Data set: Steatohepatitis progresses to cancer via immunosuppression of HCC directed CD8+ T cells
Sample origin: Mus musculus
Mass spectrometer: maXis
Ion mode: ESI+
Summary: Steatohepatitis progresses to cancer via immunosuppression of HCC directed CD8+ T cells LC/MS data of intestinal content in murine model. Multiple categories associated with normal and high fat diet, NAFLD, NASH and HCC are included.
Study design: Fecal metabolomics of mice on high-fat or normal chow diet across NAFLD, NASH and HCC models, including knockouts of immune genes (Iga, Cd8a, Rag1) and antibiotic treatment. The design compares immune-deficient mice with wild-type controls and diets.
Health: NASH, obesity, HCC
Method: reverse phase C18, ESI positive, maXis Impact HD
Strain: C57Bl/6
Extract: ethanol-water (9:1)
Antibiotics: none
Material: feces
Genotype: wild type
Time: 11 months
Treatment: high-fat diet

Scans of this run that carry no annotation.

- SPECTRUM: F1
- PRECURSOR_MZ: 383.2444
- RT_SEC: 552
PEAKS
263.2347	999
335.1660	901
337.2710	492
381.3392	473
95.0849	380
245.2298	366
81.0687	312
133.1029	292
235.1064	288
336.1750	253
189.0036	239
161.1289	229
175.1486	229
231.0215	214
119.0831	210
179.1811	210
314.0948	205
338.2791	195
251.1503	190
217.0079	185
185.8104	180
233.0058	175

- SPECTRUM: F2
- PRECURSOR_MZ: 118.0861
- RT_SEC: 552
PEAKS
118.0842	999
98.0168	90
106.9917	78
97.0140	32

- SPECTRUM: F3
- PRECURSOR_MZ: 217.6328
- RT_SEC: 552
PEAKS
197.1174	999
206.1227	470
149.0103	424
131.0020	403
123.1145	128
146.1835	83
150.0150	83
81.0737	81
181.1010	79
93.0711	77
132.0038	74
151.9407	74
111.0855	72
133.0984	72
197.2200	66
202.0102	58
137.0092	56
189.1645	56
207.1235	54
149.0752	50
109.1020	48
192.9674	48

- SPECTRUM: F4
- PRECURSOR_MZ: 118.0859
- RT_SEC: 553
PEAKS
118.0850	999
76.9304	89

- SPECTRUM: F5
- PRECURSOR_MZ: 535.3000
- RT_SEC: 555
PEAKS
535.3013	999
195.0005	143
341.3030	89
164.0073	86
533.3528	78
176.9945	66
533.3881	66
443.2460	53
461.2650	41
532.3641	36
282.2728	35
241.1923	33
120.9668	32
453.2342	31
269.0410	30
293.2436	27
480.7201	27
213.1702	23
301.1853	23
410.1007	23
463.8650	22
235.1518	21

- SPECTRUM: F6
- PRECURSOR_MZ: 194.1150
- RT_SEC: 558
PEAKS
194.1151	999
135.0433	428
164.9821	194
177.1036	127
167.0832	107
162.9933	100
126.9474	97
133.1030	87
149.0334	80
135.0208	70
152.9696	63
159.9445	63
184.9765	63
165.1283	53

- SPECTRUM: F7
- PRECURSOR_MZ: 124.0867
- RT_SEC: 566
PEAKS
124.0880	999
99.9479	60
113.9569	51
102.9556	49

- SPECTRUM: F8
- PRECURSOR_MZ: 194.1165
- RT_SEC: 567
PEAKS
194.1150	999
135.0419	166
184.1452	88
192.1438	75
167.0253	72
136.0491	66
166.9865	50
154.9636	41

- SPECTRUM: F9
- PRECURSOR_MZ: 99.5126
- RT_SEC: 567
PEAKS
97.0110	999
97.0804	732
87.0039	577
98.0072	380
80.9306	352
78.9981	324

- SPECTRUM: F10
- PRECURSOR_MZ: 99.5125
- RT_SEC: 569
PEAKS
96.0103	999
97.0103	948
87.0057	836
88.0016	398
88.0195	377
74.9388	204

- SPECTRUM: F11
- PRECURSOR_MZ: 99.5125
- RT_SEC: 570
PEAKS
97.0096	999
87.0043	532
96.0123	371
79.0000	185
88.0040	161

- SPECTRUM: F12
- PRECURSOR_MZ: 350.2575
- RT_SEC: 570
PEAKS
350.2586	999
112.0252	141
223.0466	106
231.1390	98
313.1958	94
331.2054	87
95.0869	85
121.0294	56
308.0748	54
296.1922	47
114.0168	43
197.0253	43
278.1035	41
348.2634	40
210.1504	37
224.0607	37
149.0101	36
333.2713	36
130.9931	35
308.0452	35
224.1038	34
239.2312	32

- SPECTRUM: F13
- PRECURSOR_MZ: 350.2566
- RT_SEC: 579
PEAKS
350.2562	999
331.2125	526
332.2167	424
81.0715	223
201.1606	187
313.2082	165
219.0997	156
220.9269	156
230.1307	152
239.2449	147
329.2446	143
95.0866	138
155.1078	138
135.0141	134
232.1242	134
328.2582	134
225.1585	129
329.1519	129
191.0839	125
239.1328	125
255.0619	125
257.8021	125

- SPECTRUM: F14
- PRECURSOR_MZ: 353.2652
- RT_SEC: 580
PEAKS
353.2701	999
351.2310	340
153.0183	224
230.1384	148
311.1970	144
269.1002	132
299.2367	132
243.1478	128
159.0077	124
277.1460	124
326.1842	124
306.9261	120
84.0433	116
208.8936	116
149.1279	112
335.3125	112
205.1265	104
95.0873	100
90.0540	96
316.1854	96
129.9692	92
230.0303	92

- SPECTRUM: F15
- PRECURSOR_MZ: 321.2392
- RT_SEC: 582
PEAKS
321.2412	999
207.8991	111
132.9944	107
317.1927	94
319.2130	94
107.0802	87
126.0289	80
251.8986	80
281.1213	80
149.1275	77
258.0210	77
216.9256	74
296.9098	67
206.9981	64
225.8902	54
319.1855	54

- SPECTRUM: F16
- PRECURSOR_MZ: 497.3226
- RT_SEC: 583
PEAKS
155.0085	999
497.3265	836
229.0468	604
173.0206	325
98.9844	215
494.3578	128
495.3562	112
423.2928	97
325.3086	79
156.0131	68
140.0679	60
103.0465	54
283.1781	52
249.2508	51
251.2803	51
479.3681	51
97.0989	50
111.1180	50
424.2876	46
379.2799	43
155.1643	42
331.8893	42

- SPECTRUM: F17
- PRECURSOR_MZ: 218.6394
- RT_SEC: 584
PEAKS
207.1306	999
149.0112	776
131.0033	500
167.0213	300
217.1040	276
216.1362	161
209.1280	137
97.0992	104
132.0063	102
135.1169	95
115.0567	75
119.0043	71
107.0828	66
174.1250	62
183.1330	62
200.0839	62
138.1040	57
150.1356	53
171.0156	51
93.0705	49
217.0575	44
136.1187	40

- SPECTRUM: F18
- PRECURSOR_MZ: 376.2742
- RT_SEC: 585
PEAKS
376.2746	999
339.2210	357
112.0280	225
244.1499	107
149.0130	105
357.2283	86
223.0511	71
340.2194	61
121.0325	59
83.0854	57
131.0019	47
321.2105	45
113.0332	41
309.8702	38
245.1542	27
248.1018	26
136.0493	25
197.1889	25
283.1682	25
358.2387	25
330.2064	24
343.2126	24

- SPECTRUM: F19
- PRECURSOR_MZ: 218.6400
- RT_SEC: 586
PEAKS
207.1323	999
131.0051	657
217.1006	484
149.0135	480
167.0215	289
216.1092	218
129.0667	186
97.1015	164
208.1299	164
112.9892	138
135.1151	124
192.1376	111
93.0673	102
136.0927	102
183.1313	102
132.9971	98
178.1645	98
185.0261	98
148.9930	93
168.0236	93
98.9837	89
122.0682	89

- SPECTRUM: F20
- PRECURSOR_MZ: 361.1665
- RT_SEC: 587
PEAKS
361.1644	999
359.1646	594
229.0373	287
157.0126	195
167.0001	191
211.0270	188
277.0710	188
191.0110	171
253.0328	165
212.0179	162
185.0060	158
222.8503	158
130.9941	155
227.0261	155
181.1153	148
266.1024	148
171.0290	142
177.0201	129
230.0277	129
265.0705	129
239.0259	122
153.9878	119

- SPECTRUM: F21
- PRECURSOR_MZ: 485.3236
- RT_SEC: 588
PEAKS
485.3256	999
483.3033	276
290.1834	185
483.3570	139
443.1147	116
138.0017	77
219.0968	77
361.8600	72
337.1534	68
397.0889	66
423.3404	66
105.0302	64
328.7334	62
386.3202	62
447.2149	62
263.1252	60
118.0820	56
123.0388	56
175.1019	56
292.1924	56
147.1115	54
191.1056	52

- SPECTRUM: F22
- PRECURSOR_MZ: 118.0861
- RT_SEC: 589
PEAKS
118.0856	999
76.9351	51

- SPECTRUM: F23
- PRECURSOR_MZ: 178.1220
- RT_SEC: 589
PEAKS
178.1200	999
119.0492	189
153.9355	113
106.1424	86
125.9667	70
158.9586	62
137.9208	43

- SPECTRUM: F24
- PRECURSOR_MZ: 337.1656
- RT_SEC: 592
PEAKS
337.1665	999
181.0498	244
174.9884	188
225.0419	188
189.0039	166
190.9965	166
241.0653	115
203.0186	109
253.0744	95
213.0408	82
285.1791	82
335.1696	82
161.1007	77
207.1242	77
178.9905	75
201.0093	75
184.9901	71
199.0032	71
216.0427	71
205.0421	69
163.0029	66
223.0208	66

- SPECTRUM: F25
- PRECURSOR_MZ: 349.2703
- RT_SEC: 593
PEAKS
349.2688	999
347.2573	117
347.2208	70
343.2834	43
330.1548	41
272.9653	39
332.9636	39
227.1987	37
329.1749	37
235.0686	35
131.0064	34
287.1164	34
221.1533	30
322.1736	29
163.1468	28
236.1298	26
344.9935	26
282.0919	25
305.2423	25
117.9626	22
239.0979	22
321.1923	20

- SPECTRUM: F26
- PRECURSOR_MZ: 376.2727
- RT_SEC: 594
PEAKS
376.2742	999
339.2246	231
149.0092	128
321.2068	110
121.0340	107
337.0825	70
266.2526	63
130.9993	58
357.2277	56
112.0293	54
180.0250	54
103.0228	52
83.0881	49
131.0831	49
216.1413	49
359.2652	49
163.1460	45
241.1175	43
265.2523	43
137.0528	42
220.0893	42
223.0473	42

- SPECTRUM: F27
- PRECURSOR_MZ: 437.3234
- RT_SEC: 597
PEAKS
437.3291	999
435.3065	273
80.9509	59
406.1829	50
158.1015	48
427.2123	47
357.8079	46
379.0397	46
313.1194	44
232.1201	40
418.0452	40
153.0527	37
353.1830	35
219.2091	33
281.9355	32
289.2755	32
433.2361	32
183.0661	31
210.8764	31
395.8219	31
330.1526	29
355.1729	29

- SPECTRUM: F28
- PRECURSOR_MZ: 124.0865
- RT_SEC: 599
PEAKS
124.0867	999
115.9612	51

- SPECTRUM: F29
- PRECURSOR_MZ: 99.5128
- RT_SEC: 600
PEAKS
99.5113	999
97.0104	712
88.0054	404
88.5234	319
89.5092	308
97.5119	244

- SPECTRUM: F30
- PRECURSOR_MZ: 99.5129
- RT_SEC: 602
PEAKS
97.0108	999
87.0016	629
88.0040	440
74.9391	315
90.9486	244
82.0654	228
98.0076	220
89.9516	181

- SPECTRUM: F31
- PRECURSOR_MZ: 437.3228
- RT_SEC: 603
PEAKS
437.3251	999
435.3129	530
163.9962	122
279.1084	116
337.2223	116
177.1282	105
413.8039	105
198.0180	99
414.7607	99
312.1959	95
85.0654	88
185.0906	88
376.3807	88
390.8416	88
423.2691	88
319.2508	82
320.8003	82
330.8353	82
399.3127	82
435.2201	82
389.2682	78
405.1860	78

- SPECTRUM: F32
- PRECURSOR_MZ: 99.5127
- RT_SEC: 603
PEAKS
97.0079	999
98.0090	971
87.9966	943
92.9995	943
96.0079	888
87.0016	777
92.9473	694

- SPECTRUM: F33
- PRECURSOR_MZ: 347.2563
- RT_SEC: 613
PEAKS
347.2538	999
345.2618	808
166.9828	136
205.0264	108
221.0487	84
292.1694	69
99.1202	67
158.9916	67
213.1174	59
240.1143	59
304.6703	59
113.1285	58
208.9967	58
312.2645	58
234.1366	54
233.1255	50
314.0718	50
170.1558	48
219.0537	48
217.0312	46
168.9795	45
207.0414	45

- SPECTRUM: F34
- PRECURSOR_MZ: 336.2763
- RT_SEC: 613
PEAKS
336.2765	999
149.0122	206
205.1436	118
176.1202	94
112.9935	91
85.1011	85
228.8895	85
100.9890	79
277.1095	79
153.0538	76
183.2248	76
316.2197	76
196.1380	73
296.9033	73
319.3001	73
266.1816	71
292.1617	71
188.1778	68
191.1063	68
187.1346	65
245.2031	65
277.1714	65

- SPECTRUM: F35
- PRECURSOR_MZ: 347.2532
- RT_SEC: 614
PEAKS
347.2534	999
345.2633	201
193.0182	50
167.0080	49
273.2138	49
327.1527	46
131.0020	45
176.9818	41
194.0764	41
237.0641	41
146.9745	40
197.0785	36
168.9837	33
218.0296	33
242.1485	32
337.2119	32
341.2344	30
191.0162	29
158.9949	28
177.1618	28
183.8947	26
219.0508	26

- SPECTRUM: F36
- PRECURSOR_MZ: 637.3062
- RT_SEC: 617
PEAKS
637.3073	999
581.2440	596
337.0276	428
582.2419	264
525.1843	242
393.0843	206
394.0868	143
155.0091	123
314.2823	111
319.2625	60
526.1683	60
494.2278	59
345.2801	57
313.2733	55
533.1761	54
582.1549	54
189.1063	52
237.1550	52
469.1334	52
175.0267	50
400.0857	49
317.2039	47

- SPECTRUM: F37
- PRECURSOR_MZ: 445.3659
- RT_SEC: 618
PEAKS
445.3702	999
165.0919	974
427.3569	379
163.1094	310
205.1154	185
137.0958	158
218.1268	122
399.3303	122
121.8734	119
403.2428	116
179.1028	111
161.0978	108
429.3559	108
443.2290	108
413.3481	105
220.0206	100
133.0969	91
413.8519	91
183.1084	89
205.0893	89
213.1272	86
111.1126	83

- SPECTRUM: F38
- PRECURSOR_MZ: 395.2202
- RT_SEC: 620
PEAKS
349.1899	999
372.2015	824
367.1960	567
374.2018	488
368.2040	440
353.2810	400
331.1745	396
177.0038	345
313.1671	305
189.0078	281
174.9874	278
369.1969	278
350.1872	266
157.0134	262
393.2996	262
176.9866	246
367.1684	226
184.9814	222
173.0132	218
175.0049	182
167.0336	174
354.1879	174

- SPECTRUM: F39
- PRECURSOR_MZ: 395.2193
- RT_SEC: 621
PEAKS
372.2054	999
367.2002	699
331.1737	623
349.1876	554
174.9887	417
393.3098	392
369.1912	368
177.0039	320
313.1718	299
189.0007	263
351.1851	230
150.9787	198
354.1975	194
181.0524	166
334.1617	166
350.1916	158
352.1787	158
379.3228	158
159.0355	154
143.0019	150
269.1067	150
336.2509	138

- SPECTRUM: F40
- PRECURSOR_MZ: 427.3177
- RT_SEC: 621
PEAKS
427.3167	999
165.0905	182
425.2816	176
425.3361	148
387.3329	102
154.0464	99
211.0085	99
117.9118	89
161.0097	89
314.2062	89
219.1981	86
163.1115	83
174.9580	83
380.1145	83
349.2211	80
80.9484	77
173.0071	77
315.2014	77
172.0818	74
328.6874	74
236.1254	71
283.2640	68

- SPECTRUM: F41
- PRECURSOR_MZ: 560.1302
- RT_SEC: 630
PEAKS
560.1256	999
557.3840	518
558.3896	267
225.0470	163
372.0973	136
374.1049	127
301.0738	124
375.0961	105
227.0375	96
373.0973	84
404.0887	78
288.0036	76
557.4547	73
302.0634	69
354.0918	69
541.4074	67
223.0617	65
287.0397	65
227.0637	62
248.1422	60
558.4705	60
300.2714	56

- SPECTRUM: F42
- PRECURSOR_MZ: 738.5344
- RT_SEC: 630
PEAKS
381.2961	999
480.2796	938
126.0202	443
498.2864	434
462.2616	287
382.2973	260
481.2896	244
355.2630	179
463.2747	156
735.5212	131
319.2348	120
199.1468	115
379.2820	102
735.4214	99
736.5073	99
208.0672	97
338.2502	90
242.1607	86
471.1966	81
734.4911	79
188.1532	77
227.0621	77

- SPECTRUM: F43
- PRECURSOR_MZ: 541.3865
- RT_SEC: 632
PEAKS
541.3871	999
539.3703	281
318.2108	48
290.1812	37
355.0743	35
373.1036	32
538.3924	29
357.0835	27
539.4174	27
521.3513	26
349.2731	23
372.1003	23
205.0920	22
268.1393	22
287.1646	22
503.3331	22
225.0408	22
125.0594	21
282.0570	21
151.0721	20
288.1707	20
265.1842	20

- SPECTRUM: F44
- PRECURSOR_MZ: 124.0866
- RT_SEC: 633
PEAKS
124.0863	999
124.0400	863
123.0564	250
123.0900	169
123.1130	57

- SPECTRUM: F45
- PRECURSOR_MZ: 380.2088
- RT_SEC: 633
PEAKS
357.1936	999
339.1812	431
359.1816	314
203.0237	226
341.1771	206
185.0119	197
358.1959	181
340.1832	144
380.2054	141
189.0076	119
183.0480	104
213.0386	102
337.1741	102
152.9991	86
223.0985	86
144.9896	80
199.0203	80
153.0190	79
309.8054	71
205.0153	68
200.9963	66
256.0933	66

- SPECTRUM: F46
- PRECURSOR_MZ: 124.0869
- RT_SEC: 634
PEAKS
124.0862	999
116.9705	52

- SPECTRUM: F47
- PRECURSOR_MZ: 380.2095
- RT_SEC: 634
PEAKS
357.1944	999
339.1825	513
189.0062	398
341.1820	314
203.0188	310
358.1953	301
359.1889	254
123.9736	236
205.0195	236
199.0302	227
193.0517	208
227.0583	190
340.1844	190
170.9953	176
226.0527	176
185.0482	162
213.0462	153
81.0699	148
357.9677	148
145.0216	143
185.0090	143
158.9899	139

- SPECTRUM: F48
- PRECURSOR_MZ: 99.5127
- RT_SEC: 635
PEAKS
97.0101	999
88.0049	220
91.0098	153
98.0087	139

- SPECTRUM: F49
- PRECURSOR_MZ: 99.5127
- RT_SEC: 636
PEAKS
97.0107	999
88.0082	872
87.0046	362
98.0101	264
82.0662	108

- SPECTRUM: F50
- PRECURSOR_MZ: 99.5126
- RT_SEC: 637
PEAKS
97.0112	999
88.0049	470
87.9924	325
96.0112	229
78.9972	169

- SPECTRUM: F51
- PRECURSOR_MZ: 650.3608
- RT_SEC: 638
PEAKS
650.3595	999
467.7839	268
144.0654	183
647.4250	169
468.2952	150
569.3366	125
204.0852	121
468.7880	89
186.0755	81
261.0288	81
570.3394	81
121.1028	76
302.0572	76
273.0316	64
366.1392	60
509.3011	60
296.8935	58
377.7598	58
488.8072	58
578.3364	58
154.0052	55
339.2218	54

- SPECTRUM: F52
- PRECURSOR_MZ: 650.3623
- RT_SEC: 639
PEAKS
650.3626	999
647.4855	411
186.0793	339
467.7925	296
366.1388	277
488.3183	263
648.4415	249
648.4865	239
279.0421	234
647.4225	205
648.5951	186
349.2822	172
210.9918	163
468.2887	163
86.0949	153
270.1093	153
648.3234	153
302.0567	148
492.3084	148
170.9950	143
550.2388	143
648.3542	143

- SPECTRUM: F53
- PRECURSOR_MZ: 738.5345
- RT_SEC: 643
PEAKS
480.2789	999
126.0220	462
498.2892	404
462.2669	383
481.2811	352
337.2535	182
499.2979	124
735.4423	110
659.4672	101
295.0961	99
500.3105	99
482.2686	96
161.1347	90
463.1952	89
453.9669	85
184.0737	81
355.2593	81
338.2518	80
463.2767	78
358.2893	67
620.4359	67
641.4854	67

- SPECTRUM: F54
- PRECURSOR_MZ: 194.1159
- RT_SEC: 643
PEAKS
194.1189	999
116.9705	166
122.0569	88
177.1550	83
151.9381	80
149.0721	77
135.0463	68
94.0665	63
152.9453	46

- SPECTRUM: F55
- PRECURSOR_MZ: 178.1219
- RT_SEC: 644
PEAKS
178.1199	999
119.0468	202
153.9405	78
155.9284	42
154.9721	37
118.9689	35

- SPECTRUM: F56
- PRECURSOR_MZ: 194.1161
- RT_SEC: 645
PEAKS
194.1186	999
135.0425	153
166.0905	48
133.0870	45
108.0796	43
188.1758	43
141.1261	40
154.9702	32
148.0855	28
172.9739	28
176.1027	27

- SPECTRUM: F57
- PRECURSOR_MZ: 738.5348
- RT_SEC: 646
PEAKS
337.2532	999
480.2727	964
462.2659	945
126.0231	851
498.2892	723
499.2878	428
736.4493	325
289.1700	261
357.2773	261
553.3545	261
159.1162	241
480.3193	236
355.2718	231
499.2498	231
160.0629	221
223.1537	217
203.1336	207
736.5032	207
300.2734	202
319.2415	202
284.1557	197
161.1299	187

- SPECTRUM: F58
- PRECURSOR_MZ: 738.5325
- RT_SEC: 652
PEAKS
480.2799	999
498.2874	666
126.0214	462
159.1152	422
736.4584	315
354.1772	258
337.2503	249
462.2769	231
313.2767	222
735.4914	218
355.2672	213
314.2701	209
499.2793	186
598.4769	186
139.1123	182
483.4594	182
212.9350	178
189.1259	169
483.2957	169
641.4649	164
663.5233	160
246.1436	155

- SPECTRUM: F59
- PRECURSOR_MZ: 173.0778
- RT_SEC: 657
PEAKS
173.0774	999
130.0591	133
109.9694	123
153.9626	102
130.9288	95
116.9734	92
137.9704	85
151.9392	75
101.1129	72
154.9627	68
156.0512	55

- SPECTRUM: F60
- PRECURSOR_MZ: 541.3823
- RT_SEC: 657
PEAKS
541.3857	999
539.3698	209
523.3769	182
539.4213	170
539.2682	135
247.1332	123
325.1933	118
317.2070	91
292.2035	86
503.4068	84
262.1592	81
385.7408	81
358.2072	76
463.6678	74
502.9816	71
503.2636	71
516.4957	71
538.5670	71
275.2701	69
490.2954	66
489.6797	64
495.3162	64
